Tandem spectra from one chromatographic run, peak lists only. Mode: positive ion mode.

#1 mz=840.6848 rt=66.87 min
197.011[34]; 231.168[4]; 543.537[4]; 545.532[5]; 595.653[4]; 599.617[6]; 601.647[4]; 655.618[18]; 656.729[3]; 699.710[3]; 713.674[3]; 763.729[4]; 777.791[5]; 779.681[13]; 780.677[100]; 781.687[30]; 795.682[37]; 823.714[17]

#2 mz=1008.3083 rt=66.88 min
281.056[100]; 341.000[70]; 355.175[26]; 369.066[32]; 429.116[69]; 468.202[25]; 503.094[62]; 585.447[34]; 628.285[27]; 706.952[41]; 838.096[25]; 838.842[28]; 850.006[57]; 947.966[34]; 963.332[63]; 971.990[67]; 989.983[84]; 990.864[30]

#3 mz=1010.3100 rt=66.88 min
282.172[25]; 416.997[48]; 429.279[52]; 430.239[47]; 445.368[35]; 503.167[48]; 505.403[35]; 577.292[40]; 579.122[46]; 686.413[30]; 719.620[38]; 784.572[48]; 805.801[39]; 854.030[68]; 950.529[44]; 953.817[23]; 963.135[28]; 991.938[100]

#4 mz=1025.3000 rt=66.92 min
285.047[21]; 349.224[47]; 363.188[18]; 368.023[17]; 402.022[16]; 475.196[9]; 715.260[12]; 878.556[26]; 914.766[11]; 937.913[21]; 980.128[43]; 1006.945[100]

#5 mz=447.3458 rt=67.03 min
85.100[19]; 99.091[16]; 141.087[70]; 148.985[7]; 289.087[100]; 307.162[32]; 431.008[10]

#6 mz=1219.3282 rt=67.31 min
311.121[100]; 340.957[55]; 355.015[49]; 355.975[72]; 357.076[34]; 370.857[47]; 372.145[34]; 373.131[54]; 429.052[65]; 430.170[37]; 445.209[37]; 459.255[36]; 503.360[34]; 520.096[43]; 535.233[35]; 682.239[43]; 829.414[41]; 1187.313[43]

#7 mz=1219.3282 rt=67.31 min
281.074[40]; 311.172[81]; 341.075[56]; 342.113[31]; 355.181[100]; 371.172[60]; 429.156[50]; 430.161[31]; 459.079[39]; 533.226[30]; 534.264[33]; 607.413[35]; 608.219[42]; 756.330[57]; 830.541[37]; 904.361[57]; 1186.205[34]; 1187.401[32]

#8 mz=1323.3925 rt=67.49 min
149.045[8]; 160.200[5]; 163.060[6]; 237.079[100]; 238.079[18]; 239.075[9]; 263.150[5]; 493.402[4]; 623.126[4]; 677.613[6]; 781.527[4]; 856.507[5]; 894.099[6]; 1131.815[5]; 1244.134[5]; 1262.988[10]; 1291.403[6]; 1297.060[27]

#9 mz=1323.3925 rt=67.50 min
135.040[4]; 149.045[8]; 163.060[9]; 223.063[8]; 225.044[8]; 237.079[100]; 238.080[18]; 281.045[5]; 311.099[6]; 537.782[4]; 552.282[4]; 580.490[4]; 670.072[4]; 755.226[4]; 987.805[5]; 1160.885[4]; 1244.085[7]; 1297.042[21]

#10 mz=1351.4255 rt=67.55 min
357.070[5]; 535.914[5]; 549.157[5]; 757.294[5]; 759.934[6]; 979.451[6]; 1012.599[4]; 1037.443[6]; 1052.536[5]; 1080.008[6]; 1108.127[4]; 1178.317[6]; 1252.440[6]; 1275.392[100]; 1297.161[9]; 1335.391[4]; 1343.359[12]; 1345.315[9]

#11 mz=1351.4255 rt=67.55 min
669.979[7]; 713.535[4]; 754.418[14]; 784.432[5]; 829.384[8]; 873.870[17]; 910.871[13]; 1050.620[7]; 1126.457[10]; 1194.579[5]; 1266.379[14]; 1268.016[10]; 1272.398[13]; 1274.502[100]; 1292.556[11]; 1315.885[8]; 1333.273[51]; 1334.315[12]

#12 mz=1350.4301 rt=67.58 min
319.171[15]; 429.331[4]; 607.326[19]; 835.571[7]; 923.764[15]; 1051.393[14]; 1081.862[8]; 1132.008[10]; 1204.827[7]; 1232.290[6]; 1262.503[11]; 1272.690[11]; 1273.392[100]; 1290.160[9]; 1305.924[4]; 1318.195[11]; 1332.267[6]

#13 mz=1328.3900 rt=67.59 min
1056.475[2]; 1057.387[4]; 1277.449[4]; 1278.572[14]; 1279.396[100]

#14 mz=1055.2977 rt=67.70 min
149.045[85]; 221.084[97]; 225.043[65]; 239.094[42]; 281.051[67]; 285.009[38]; 299.062[75]; 300.062[26]; 301.058[18]; 341.017[33]; 344.976[22]; 355.070[100]; 356.071[43]; 357.067[42]; 359.028[51]; 360.030[18]; 361.025[23]; 415.037[26]

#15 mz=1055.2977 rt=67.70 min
149.045[100]; 167.055[20]; 221.084[74]; 222.085[19]; 225.043[71]; 239.094[30]; 281.051[62]; 282.051[20]; 285.010[66]; 286.009[22]; 299.061[68]; 300.062[25]; 341.018[30]; 344.976[25]; 355.070[44]; 356.070[21]; 359.028[42]; 360.029[21]

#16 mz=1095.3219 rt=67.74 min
374.418[36]; 512.316[70]; 645.670[73]; 753.630[70]; 779.707[52]; 838.508[38]; 933.790[44]; 943.792[66]; 1008.217[48]; 1010.860[38]; 1034.223[58]; 1042.039[55]; 1048.963[61]; 1060.008[48]; 1063.120[67]; 1077.202[100]; 1078.038[62]; 1087.484[93]

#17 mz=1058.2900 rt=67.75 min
149.045[100]; 221.084[49]; 222.084[21]; 225.043[65]; 239.095[31]; 281.051[37]; 282.053[24]; 283.048[22]; 285.010[50]; 299.062[55]; 300.061[23]; 301.059[31]; 344.975[21]; 355.068[25]; 357.068[22]; 359.029[25]; 360.029[21]; 361.026[24]

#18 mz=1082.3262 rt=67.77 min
326.993[16]; 355.126[100]; 429.167[71]; 430.329[28]; 445.267[25]; 503.196[30]; 504.168[91]; 599.581[16]; 982.057[35]; 984.202[38]; 1025.707[22]; 1031.309[16]; 1036.896[28]; 1038.415[51]; 1048.112[59]; 1052.992[27]; 1065.380[18]; 1066.200[22]

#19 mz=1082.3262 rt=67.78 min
281.086[46]; 355.124[61]; 429.130[38]; 503.172[66]; 720.646[12]; 809.726[38]; 870.485[21]; 919.946[12]; 934.854[13]; 981.724[16]; 984.559[23]; 990.093[12]; 1003.949[16]; 1022.939[14]; 1037.341[35]; 1045.836[16]; 1064.066[100]; 1065.144[44]

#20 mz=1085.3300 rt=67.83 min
251.079[40]; 281.066[73]; 355.113[91]; 453.086[41]; 506.240[74]; 508.854[93]; 830.025[53]; 838.675[48]; 857.658[60]; 915.032[49]; 923.955[47]; 953.810[62]; 996.964[60]; 1027.202[83]; 1040.629[92]; 1055.408[100]; 1066.986[78]; 1068.209[39]

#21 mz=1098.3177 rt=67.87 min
355.220[20]; 504.354[26]; 519.340[19]; 717.484[54]; 733.896[31]; 766.717[29]; 843.457[19]; 973.899[30]; 1001.917[23]; 1009.026[19]; 1022.650[28]; 1026.134[18]; 1040.745[75]; 1051.336[100]; 1053.714[31]; 1062.319[18]; 1081.969[26]; 1083.187[27]

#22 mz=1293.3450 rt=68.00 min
122.151[5]; 176.838[5]; 179.900[6]; 187.887[5]; 220.825[5]; 223.063[8]; 237.079[100]; 238.078[20]; 239.077[7]; 244.270[5]; 267.030[5]; 359.021[5]; 388.013[5]; 519.453[5]; 541.693[5]; 832.333[6]; 934.926[6]; 988.770[5]

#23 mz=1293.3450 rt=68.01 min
311.125[68]; 341.117[65]; 355.075[100]; 356.101[50]; 357.092[46]; 371.153[51]; 372.057[34]; 429.142[90]; 430.130[53]; 431.078[49]; 504.164[38]; 534.255[61]; 756.142[42]; 757.135[36]; 831.308[41]; 977.705[41]; 979.259[70]; 1261.455[32]

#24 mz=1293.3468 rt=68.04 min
111.101[5]; 219.833[5]; 233.785[4]; 237.079[100]; 238.080[13]; 302.089[5]; 337.043[5]; 442.512[4]; 480.566[5]; 572.391[5]; 627.476[5]; 634.487[5]; 713.661[5]; 763.476[4]; 1056.118[5]; 1082.110[5]; 1091.645[5]; 1243.980[7]

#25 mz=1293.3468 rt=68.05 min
311.085[100]; 341.097[28]; 342.069[41]; 355.143[59]; 356.162[37]; 371.290[68]; 429.216[65]; 430.156[49]; 445.403[33]; 460.260[31]; 533.259[24]; 534.240[23]; 608.199[23]; 756.247[41]; 830.345[49]; 904.463[83]; 978.328[28]; 1260.627[22]

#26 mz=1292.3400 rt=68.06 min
281.115[36]; 311.119[100]; 341.011[36]; 355.190[70]; 371.269[37]; 385.221[40]; 429.159[98]; 445.366[39]; 459.309[49]; 503.161[31]; 533.274[38]; 607.251[60]; 681.303[37]; 755.339[34]; 903.375[41]; 977.345[65]; 1259.474[38]; 1274.208[31]

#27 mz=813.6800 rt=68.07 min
183.982[100]; 628.542[15]; 753.619[6]; 754.609[5]; 795.729[25]

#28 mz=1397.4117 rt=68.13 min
755.358[7]; 774.678[4]; 1126.524[6]; 1274.501[8]; 1287.561[10]; 1348.403[100]; 1379.158[4]; 1381.551[3]

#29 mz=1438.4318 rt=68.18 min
577.320[8]; 994.062[9]; 1029.838[31]; 1071.719[54]; 1134.102[100]; 1140.733[16]; 1201.290[45]; 1203.108[68]; 1206.216[38]; 1339.425[53]; 1358.344[28]; 1378.338[34]; 1420.310[35]; 1421.596[63]

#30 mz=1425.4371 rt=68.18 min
469.243[18]; 577.810[58]; 776.519[39]; 810.734[13]; 823.737[27]; 849.561[30]; 851.425[100]; 876.469[9]; 1024.297[13]; 1152.482[21]; 1194.094[20]; 1350.456[20]; 1366.429[58]; 1367.555[39]; 1408.337[35]

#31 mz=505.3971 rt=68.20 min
221.094[11]; 281.051[77]; 282.094[50]; 283.028[100]; 342.121[9]; 343.022[26]; 416.235[10]; 417.074[38]; 418.294[10]; 445.408[12]; 446.985[24]; 460.360[30]; 486.815[14]; 487.487[100]; 488.497[29]; 489.184[13]; 496.829[11]; 497.596[9]

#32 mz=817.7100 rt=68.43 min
183.998[100]; 184.992[14]; 185.991[4]; 798.747[7]; 799.762[16]

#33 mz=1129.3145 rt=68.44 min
149.045[94]; 167.055[17]; 221.084[100]; 222.085[18]; 225.042[68]; 239.094[44]; 281.051[51]; 285.009[41]; 299.061[70]; 300.062[21]; 341.017[41]; 355.069[83]; 356.070[34]; 357.066[28]; 359.028[63]; 360.029[31]; 361.025[15]; 415.037[20]

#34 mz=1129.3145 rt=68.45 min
149.045[97]; 221.084[98]; 222.084[19]; 225.043[77]; 239.095[36]; 281.051[57]; 282.052[20]; 285.009[48]; 299.062[75]; 300.062[22]; 341.018[51]; 342.018[19]; 355.070[100]; 356.071[44]; 359.028[77]; 360.029[30]; 415.036[23]; 429.088[19]

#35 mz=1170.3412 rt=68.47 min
363.420[64]; 433.282[48]; 829.716[91]; 839.028[48]; 868.910[51]; 878.877[27]; 928.451[70]; 968.537[50]; 1017.797[27]; 1071.213[28]; 1082.002[29]; 1085.804[77]; 1107.097[38]; 1108.294[69]; 1111.195[33]; 1124.952[28]; 1152.318[100]; 1153.216[76]

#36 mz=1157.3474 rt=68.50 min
281.342[28]; 327.353[34]; 341.008[31]; 355.173[46]; 430.111[42]; 431.126[49]; 1027.323[48]; 1028.037[58]; 1062.981[72]; 1074.232[35]; 1079.134[40]; 1096.173[74]; 1097.473[55]; 1110.130[58]; 1113.301[54]; 1123.097[100]; 1140.189[99]; 1142.173[95]

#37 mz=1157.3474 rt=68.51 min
281.173[35]; 355.236[100]; 430.267[65]; 483.424[48]; 503.251[35]; 798.860[39]; 854.697[34]; 959.944[37]; 983.631[39]; 1076.385[38]; 1078.047[36]; 1109.870[35]; 1112.303[97]; 1121.224[43]; 1122.139[40]; 1138.245[33]; 1139.362[52]; 1140.325[96]

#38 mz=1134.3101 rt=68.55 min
149.045[100]; 221.084[82]; 222.084[33]; 223.080[39]; 225.042[56]; 227.039[34]; 239.095[36]; 282.052[36]; 283.048[42]; 299.062[42]; 301.058[44]; 343.016[32]; 355.070[44]; 356.070[41]; 357.067[71]; 358.067[37]; 359.032[36]; 361.027[60]

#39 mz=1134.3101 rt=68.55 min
281.074[25]; 283.031[29]; 342.061[19]; 343.063[32]; 355.086[42]; 356.092[42]; 357.086[86]; 358.099[52]; 359.081[31]; 429.129[36]; 430.162[41]; 431.110[100]; 432.109[65]; 433.105[55]; 505.152[26]; 506.150[23]; 507.253[18]; 1117.330[24]

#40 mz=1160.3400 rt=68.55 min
355.264[17]; 370.262[16]; 416.952[17]; 426.285[22]; 504.382[18]; 603.592[18]; 738.632[21]; 778.498[19]; 987.916[19]; 991.072[28]; 1014.501[100]; 1048.559[30]; 1072.492[26]; 1075.793[22]; 1096.573[21]; 1100.447[50]; 1142.210[31]; 1143.305[27]

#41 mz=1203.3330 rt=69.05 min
149.045[100]; 167.055[18]; 221.084[73]; 225.043[77]; 226.043[13]; 239.095[36]; 281.051[57]; 282.052[15]; 285.009[55]; 286.009[14]; 299.062[72]; 300.062[21]; 341.018[32]; 344.976[28]; 355.069[26]; 359.028[54]; 360.029[20]; 400.984[14]

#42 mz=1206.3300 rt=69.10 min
280.974[54]; 281.942[26]; 283.073[33]; 340.958[46]; 341.999[30]; 343.036[33]; 355.112[100]; 356.058[48]; 357.049[73]; 429.096[69]; 430.156[72]; 431.070[96]; 432.133[24]; 433.155[28]; 503.096[35]; 504.100[45]; 505.076[55]; 506.189[23]

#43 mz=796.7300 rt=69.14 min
495.534[11]; 496.473[24]; 497.500[22]; 521.529[25]; 522.506[82]; 523.506[100]; 524.504[52]; 525.514[53]; 549.532[18]; 550.559[76]; 551.555[100]; 552.525[6]; 553.493[5]; 577.587[3]; 578.563[17]; 579.534[26]; 778.818[2]; 779.762[24]

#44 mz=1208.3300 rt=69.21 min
281.012[21]; 283.103[18]; 343.010[26]; 355.002[21]; 356.099[23]; 357.069[27]; 358.026[13]; 429.115[22]; 430.176[25]; 431.064[39]; 432.161[27]; 504.069[21]; 505.119[26]; 506.160[19]; 507.081[17]; 1175.320[14]; 1191.433[13]; 1208.342[100]

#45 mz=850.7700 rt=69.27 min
549.506[46]; 550.521[52]; 551.525[46]; 552.543[37]; 553.566[16]; 569.498[38]; 571.582[31]; 575.542[37]; 576.552[48]; 577.562[85]; 578.572[78]; 579.561[58]; 595.505[28]; 597.501[77]; 604.640[21]; 605.593[23]; 623.548[18]; 833.803[100]

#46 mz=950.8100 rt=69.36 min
600.605[2]; 601.553[9]; 602.578[16]; 603.633[13]; 604.539[2]; 605.686[2]; 649.563[4]; 650.552[10]; 651.577[17]; 652.682[10]; 653.583[15]; 915.734[5]; 933.204[8]; 933.842[100]; 934.860[2]

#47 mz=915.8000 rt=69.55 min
573.600[3]; 575.374[10]; 576.614[3]; 599.531[7]; 600.652[7]; 601.584[11]; 602.684[15]; 604.639[6]; 615.527[15]; 616.551[34]; 617.534[14]; 618.636[21]; 855.880[16]; 856.788[3]; 880.866[19]; 896.982[4]; 898.112[26]; 898.819[100]

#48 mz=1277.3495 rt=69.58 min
267.009[14]; 281.072[43]; 282.020[22]; 325.067[7]; 326.155[10]; 326.934[11]; 341.053[42]; 341.948[12]; 355.008[100]; 356.011[36]; 357.028[26]; 429.136[80]; 430.036[42]; 431.124[24]; 503.071[42]; 504.146[32]; 505.145[20]; 1245.329[12]

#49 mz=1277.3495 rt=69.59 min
266.957[11]; 281.025[41]; 282.057[9]; 295.138[6]; 324.970[17]; 327.072[9]; 341.046[41]; 342.057[9]; 355.106[100]; 356.058[47]; 416.136[6]; 429.113[74]; 430.160[47]; 503.212[46]; 504.159[26]; 577.157[11]; 1244.254[15]; 1260.411[9]

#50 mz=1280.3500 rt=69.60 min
281.026[42]; 282.031[32]; 283.093[28]; 341.029[39]; 342.045[29]; 343.099[40]; 355.082[84]; 356.172[86]; 357.063[100]; 358.079[26]; 429.089[90]; 430.140[74]; 431.176[90]; 432.229[23]; 503.136[39]; 504.214[51]; 505.181[70]; 1247.188[24]

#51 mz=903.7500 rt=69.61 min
95.086[3]; 97.101[1]; 107.086[1]; 109.101[1]; 121.101[1]; 123.117[1]; 135.117[1]; 263.238[1]; 265.253[1]; 303.228[1]; 599.502[10]; 601.518[17]; 603.535[1]; 604.522[1]; 621.484[16]; 623.500[23]; 646.503[1]; 903.740[100]

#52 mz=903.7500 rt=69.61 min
599.547[5]; 601.573[8]; 602.611[3]; 603.637[4]; 604.602[3]; 605.610[4]; 621.552[66]; 622.628[8]; 623.555[100]; 624.567[12]; 625.555[4]; 646.546[2]; 885.892[5]; 886.854[12]

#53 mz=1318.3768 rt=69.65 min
637.487[11]; 742.572[12]; 799.630[8]; 875.938[13]; 883.798[11]; 926.217[37]; 1009.073[5]; 1033.115[11]; 1037.028[7]; 1064.287[8]; 1150.332[14]; 1187.896[24]; 1268.382[12]; 1300.400[19]; 1301.050[13]; 1318.375[100]

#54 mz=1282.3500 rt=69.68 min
281.099[43]; 282.062[41]; 283.060[25]; 343.019[33]; 344.028[31]; 355.080[77]; 356.038[64]; 357.036[80]; 358.109[34]; 359.112[29]; 429.074[37]; 430.131[71]; 431.085[100]; 432.145[65]; 433.141[30]; 505.093[35]; 506.144[49]; 507.173[31]

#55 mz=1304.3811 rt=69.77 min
355.071[91]; 429.190[40]; 503.094[21]; 680.716[33]; 695.656[19]; 697.591[35]; 822.867[41]; 909.950[22]; 924.809[27]; 976.858[22]; 978.945[37]; 1216.362[29]; 1243.379[19]; 1247.389[22]; 1258.286[95]; 1259.281[50]; 1286.293[66]; 1287.579[100]

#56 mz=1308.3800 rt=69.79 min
343.168[30]; 399.235[54]; 475.178[34]; 504.453[73]; 573.702[34]; 702.697[28]; 929.429[32]; 945.408[53]; 1027.489[60]; 1036.221[100]; 1052.062[75]; 1176.035[65]; 1190.494[98]; 1208.165[27]; 1211.406[57]; 1221.402[71]; 1290.217[94]; 1291.205[35]

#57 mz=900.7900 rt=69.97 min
552.563[5]; 553.536[5]; 577.567[18]; 578.586[36]; 579.565[34]; 599.511[6]; 600.553[9]; 601.541[13]; 602.563[5]; 603.580[8]; 604.576[6]; 605.573[7]; 625.565[4]; 626.576[15]; 627.560[19]; 865.893[7]; 882.865[9]; 883.822[100]

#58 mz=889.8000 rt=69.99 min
551.535[7]; 575.580[4]; 577.564[4]; 588.568[12]; 589.563[24]; 590.508[32]; 591.530[28]; 592.549[23]; 601.549[11]; 602.511[21]; 603.508[25]; 604.563[24]; 615.529[3]; 616.584[5]; 618.668[4]; 854.801[12]; 871.720[8]; 872.771[100]

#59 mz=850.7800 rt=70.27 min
548.551[3]; 549.546[9]; 550.541[19]; 551.534[30]; 552.545[36]; 553.533[32]; 575.554[22]; 576.565[80]; 577.532[100]; 578.532[22]; 579.558[22]; 604.610[4]; 605.573[7]; 833.804[17]

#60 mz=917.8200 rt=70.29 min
575.849[10]; 576.871[10]; 578.627[5]; 601.563[20]; 602.542[25]; 603.635[10]; 604.604[23]; 617.737[44]; 618.562[100]; 619.576[12]; 620.635[30]; 647.855[5]; 661.629[10]; 858.222[5]; 872.820[9]; 882.916[36]; 899.950[8]; 900.850[84]

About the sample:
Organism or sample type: Mus musculus
Acquired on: LTQ Orbitrap Velos
This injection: material: lung; time: 1 days; method: lipidomics LC-MS/MS positive mode, LTQ Orbitrap Velos
Dataset: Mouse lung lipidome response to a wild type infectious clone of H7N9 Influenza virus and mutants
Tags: omics, lipidomics, H7N9
MassIVE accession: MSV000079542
